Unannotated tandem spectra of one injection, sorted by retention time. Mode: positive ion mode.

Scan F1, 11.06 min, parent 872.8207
Abundant (over 40%): 184.074 573.486 575.503 599.503 601.519
Less abundant (10 to 40%): 687.627 855.741
Low abundance (up to 10%): 263.235 577.516 602.517 837.731 869.922

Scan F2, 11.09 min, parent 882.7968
Abundant (over 40%): 580.537 581.540 608.568 609.571
Less abundant (10 to 40%): 579.533 607.564
Low abundance (up to 10%): 535.542 585.559 865.801

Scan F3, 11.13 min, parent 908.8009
Abundant (over 40%): 606.553 607.557 608.568 609.571
Less abundant (10 to 40%): 561.560 605.549
Low abundance (up to 10%): 578.521 579.526 634.582 635.588 891.819 905.935

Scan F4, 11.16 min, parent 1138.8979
Abundant (over 40%): 502.291 1138.909
Less abundant (10 to 40%): 752.556
Low abundance (up to 10%): 459.249

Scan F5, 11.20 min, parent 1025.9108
Abundant (over 40%): 1025.913
Less abundant (10 to 40%): 195.037
Low abundance (up to 10%): 59.063 116.969 831.716 855.727 909.764

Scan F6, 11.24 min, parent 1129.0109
Abundant (over 40%): 1129.008
Less abundant (10 to 40%): 575.504 577.520 829.726 855.741
Low abundance (up to 10%): 237.084 549.490 573.488 599.503 601.518 603.535 831.741 857.758 1111.984

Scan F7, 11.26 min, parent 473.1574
Abundant (over 40%): 195.036 237.082
Less abundant (10 to 40%): 116.968 279.091 473.158
Low abundance (up to 10%): 134.979

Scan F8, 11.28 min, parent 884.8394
Abundant (over 40%): 587.574 884.835
Less abundant (10 to 40%): 585.557 867.810
Low abundance (up to 10%): 535.545 559.545 561.557 575.502 589.592 601.519

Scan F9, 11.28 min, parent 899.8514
Abundant (over 40%): 600.504 601.515 602.523 882.756
Less abundant (10 to 40%): 599.501
Low abundance (up to 10%): 59.063 603.536 604.537 864.761

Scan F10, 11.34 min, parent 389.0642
Abundant (over 40%): 195.036
Less abundant (10 to 40%): 116.969 371.054
Low abundance (up to 10%): 134.979 389.065

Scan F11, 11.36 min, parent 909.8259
Abundant (over 40%): 607.564 608.568

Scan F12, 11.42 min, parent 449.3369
Abundant (over 40%): 59.063 195.035 196.041 197.044
Less abundant (10 to 40%): 116.967 253.089 255.006 255.116 255.194 255.277 368.349 389.005 431.251 432.352

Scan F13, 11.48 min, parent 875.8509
Abundant (over 40%): 575.502 576.506 576.575 578.520 602.522 690.646
Less abundant (10 to 40%): 575.572 577.518 601.518 603.533 604.535 858.761
Low abundance (up to 10%): 59.063 689.639

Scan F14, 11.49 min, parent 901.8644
Abundant (over 40%): 601.518 602.521 604.535
Less abundant (10 to 40%): 603.532 884.776
Low abundance (up to 10%): 59.063

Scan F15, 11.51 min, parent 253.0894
Abundant (over 40%): 59.063 116.968 195.036
Less abundant (10 to 40%): 253.090
Low abundance (up to 10%): 114.953 134.978 152.989

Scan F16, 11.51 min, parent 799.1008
Abundant (over 40%): 217.018 411.046
Less abundant (10 to 40%): 605.076 799.099
Low abundance (up to 10%): 393.036 587.057

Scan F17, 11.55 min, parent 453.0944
Abundant (over 40%): 259.065
Less abundant (10 to 40%): 217.019 453.096

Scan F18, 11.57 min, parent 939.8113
Abundant (over 40%): 939.807
Less abundant (10 to 40%): 637.601 638.602
Low abundance (up to 10%): 59.063 608.556 609.572 610.583 636.605 665.627 854.733 854.776 857.759 881.749 881.792

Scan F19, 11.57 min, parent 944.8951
Abundant (over 40%): 645.619 944.885
Less abundant (10 to 40%): 603.533 647.633 927.866
Low abundance (up to 10%): 617.581 643.602

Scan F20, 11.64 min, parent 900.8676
Abundant (over 40%): 601.518 603.534
Less abundant (10 to 40%): 883.770
Low abundance (up to 10%): 601.583 603.607

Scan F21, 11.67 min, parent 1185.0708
Abundant (over 40%): 1185.070
Less abundant (10 to 40%): 603.534 605.549 885.787
Low abundance (up to 10%): 575.503 577.515 601.515 603.023 629.556 883.769 887.807 911.804 973.068 1168.034

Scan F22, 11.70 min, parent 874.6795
Abundant (over 40%): 575.503 577.519 601.518 689.644
Less abundant (10 to 40%): 603.534 857.754
Low abundance (up to 10%): 575.573 576.508

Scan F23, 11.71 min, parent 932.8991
Abundant (over 40%): 633.607 874.716
Less abundant (10 to 40%): 88.077 100.112 575.504 577.519 601.516 603.533 605.549 631.565 635.642 645.615 915.868
Low abundance (up to 10%): 689.656

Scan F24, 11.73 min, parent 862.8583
Abundant (over 40%): 563.576 589.591 862.856
Less abundant (10 to 40%): 561.560
Low abundance (up to 10%): 591.606 845.828

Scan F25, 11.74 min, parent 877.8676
Abundant (over 40%): 577.518 578.522 604.538
Less abundant (10 to 40%): 603.534
Low abundance (up to 10%): 575.503 576.508 579.528 580.536 692.652 860.777

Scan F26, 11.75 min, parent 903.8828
Abundant (over 40%): 603.533 604.537
Low abundance (up to 10%): 601.518 602.521 605.548 606.551 886.790

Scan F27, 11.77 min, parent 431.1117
Abundant (over 40%): 195.036 237.083
Less abundant (10 to 40%): 116.968
Low abundance (up to 10%): 134.979 431.112

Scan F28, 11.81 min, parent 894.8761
Abundant (over 40%): 621.617
Less abundant (10 to 40%): 579.532 593.584 711.623 835.617 877.856
Low abundance (up to 10%): 551.500 565.553 607.562 689.643

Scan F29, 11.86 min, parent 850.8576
Abundant (over 40%): 551.503 577.518
Low abundance (up to 10%): 552.508 553.507 575.501 576.508 577.589

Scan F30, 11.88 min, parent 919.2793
Abundant (over 40%): 613.890 614.896
Less abundant (10 to 40%): 919.271
Low abundance (up to 10%): 612.887 615.899

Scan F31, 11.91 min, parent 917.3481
Abundant (over 40%): 612.883 917.345
Less abundant (10 to 40%): 613.889
Low abundance (up to 10%): 611.875 614.900

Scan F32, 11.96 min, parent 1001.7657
Abundant (over 40%): 195.036 1001.776
Less abundant (10 to 40%): 855.742
Low abundance (up to 10%): 116.969 829.718 837.689 938.576 941.598

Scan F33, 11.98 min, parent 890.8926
Abundant (over 40%): 591.608 890.885
Less abundant (10 to 40%): 589.591 591.536 603.535 617.623
Low abundance (up to 10%): 59.063 535.545 561.558 589.520 593.550 617.548 619.637 803.553

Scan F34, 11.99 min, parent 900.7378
Abundant (over 40%): 601.519 603.534
Less abundant (10 to 40%): 883.773

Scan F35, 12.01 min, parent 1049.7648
Abundant (over 40%): 855.739 1049.765
Less abundant (10 to 40%): 195.036
Low abundance (up to 10%): 217.018 854.730 879.735 906.764 989.531

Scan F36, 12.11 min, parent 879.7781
Abundant (over 40%): 577.518 578.523 579.532 580.536 605.548 606.553
Low abundance (up to 10%): 597.484 623.500 876.917

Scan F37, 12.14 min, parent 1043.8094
Abundant (over 40%): 195.036 1043.817
Low abundance (up to 10%): 116.968 871.774

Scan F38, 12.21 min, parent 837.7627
Abundant (over 40%): 778.604 837.760
Less abundant (10 to 40%): 654.616
Low abundance (up to 10%): 59.063 538.515 563.500 564.511 564.539 566.521 578.519 652.540 750.500 774.534

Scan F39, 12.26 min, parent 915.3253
Abundant (over 40%): 915.329
Less abundant (10 to 40%): 610.872 611.879 612.885
Low abundance (up to 10%): 59.062 579.529 609.868 613.890

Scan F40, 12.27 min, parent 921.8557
Abundant (over 40%): 921.852
Low abundance (up to 10%): 59.063 88.078 577.518 614.896 616.902 619.563 620.564 633.852 834.590 836.670 839.691 839.722 858.514

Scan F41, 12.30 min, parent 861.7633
Abundant (over 40%): 676.632 861.767
Low abundance (up to 10%): 59.063 562.494 563.508 564.506 576.499 587.507 588.510 590.524 602.523 675.627

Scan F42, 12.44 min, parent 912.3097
Abundant (over 40%): 912.314
Less abundant (10 to 40%): 607.853 608.857 609.867 610.873 825.568 829.723 830.724
Low abundance (up to 10%): 607.567 608.576 609.569 610.570 611.871 613.889

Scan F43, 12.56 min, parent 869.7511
Abundant (over 40%): 869.755
Less abundant (10 to 40%): 581.541 582.543
Low abundance (up to 10%): 207.998 579.532 580.537 599.496 662.615 684.596 809.643

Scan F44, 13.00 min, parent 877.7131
Abundant (over 40%): 577.518 578.521 604.537
Less abundant (10 to 40%): 603.534 692.653
Low abundance (up to 10%): 575.501 576.506 580.534 860.774 877.725

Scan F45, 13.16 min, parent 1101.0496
Abundant (over 40%): 1101.050
Less abundant (10 to 40%): 577.517 801.764 827.780
Low abundance (up to 10%): 605.549 799.753 906.761 1084.018

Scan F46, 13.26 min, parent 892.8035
Abundant (over 40%): 892.811
Low abundance (up to 10%): 59.063 575.385 591.534 593.544 605.544 709.604 805.554 810.593 827.661 833.599 856.498 857.703 875.711

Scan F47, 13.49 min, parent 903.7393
Abundant (over 40%): 603.531 604.537
Less abundant (10 to 40%): 903.731
Low abundance (up to 10%): 601.518 602.521 605.545 606.554 718.679 886.794

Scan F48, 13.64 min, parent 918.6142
Abundant (over 40%): 918.612
Less abundant (10 to 40%): 831.584
Low abundance (up to 10%): 59.063 463.220 613.893

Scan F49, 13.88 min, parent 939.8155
Abundant (over 40%): 939.811
Low abundance (up to 10%): 59.062 854.731 879.727 881.710 881.760

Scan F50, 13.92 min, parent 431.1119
Abundant (over 40%): 195.036 237.083
Less abundant (10 to 40%): 116.968
Low abundance (up to 10%): 134.979 431.112

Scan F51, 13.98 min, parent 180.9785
Abundant (over 40%): 98.976 180.979
Less abundant (10 to 40%): 120.966 121.121 122.980 139.969 140.002 150.985
Low abundance (up to 10%): 54.987 61.068 71.952 121.959 138.972 152.063

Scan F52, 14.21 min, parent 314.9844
Abundant (over 40%): 314.986
Less abundant (10 to 40%): 227.026 232.991 254.975 255.000 255.049 256.967
Low abundance (up to 10%): 59.064 98.976 116.969 128.954 145.019 194.958 280.237

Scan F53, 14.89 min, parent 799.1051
Abundant (over 40%): 217.018 411.047
Less abundant (10 to 40%): 605.075 799.102
Low abundance (up to 10%): 587.061

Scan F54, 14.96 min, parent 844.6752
Abundant (over 40%): 844.676
Less abundant (10 to 40%): 184.073 659.596
Low abundance (up to 10%): 547.476 573.492

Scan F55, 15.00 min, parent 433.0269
Abundant (over 40%): 239.000
Less abundant (10 to 40%): 195.036 217.018 238.086 239.089 263.054 345.060 433.030
Low abundance (up to 10%): 116.968 196.040 197.040 237.082 314.987 372.946

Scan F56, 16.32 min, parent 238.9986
Abundant (over 40%): 116.968 197.041 239.000
Less abundant (10 to 40%): 105.034 117.971 163.075 196.039
Low abundance (up to 10%): 77.040 80.949 88.937 118.976 160.989 180.978 195.037

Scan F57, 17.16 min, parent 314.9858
Abundant (over 40%): 314.986
Less abundant (10 to 40%): 98.977 194.958 227.023 232.996 254.998 256.965
Low abundance (up to 10%): 59.063 128.952 145.023 159.034 254.980 255.048 279.234

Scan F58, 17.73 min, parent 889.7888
Abundant (over 40%): 704.661 889.792
Less abundant (10 to 40%): 742.475 829.506
Low abundance (up to 10%): 59.063 605.546 690.645 703.656 741.468 802.537 829.451 853.564

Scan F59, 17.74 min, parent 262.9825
Abundant (over 40%): 104.993 262.982
Less abundant (10 to 40%): 82.999 101.009 143.018 143.055 203.077 203.114
Low abundance (up to 10%): 98.976 101.950 142.976 161.065 162.006 180.978

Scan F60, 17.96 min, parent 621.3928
Abundant (over 40%): 621.393
Less abundant (10 to 40%): 133.085 612.880
Low abundance (up to 10%): 89.061 131.073 177.112 199.124 221.138 265.168 503.319 568.852 590.869 604.372 613.366

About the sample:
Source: Mus musculus
Treatment: high-fat diet (54% kcal lard)
Material: sciatic nerve
Time: 36 weeks of age
Strain: BTBR
Genotype: wild type
Method: QTOF positive mode
Project: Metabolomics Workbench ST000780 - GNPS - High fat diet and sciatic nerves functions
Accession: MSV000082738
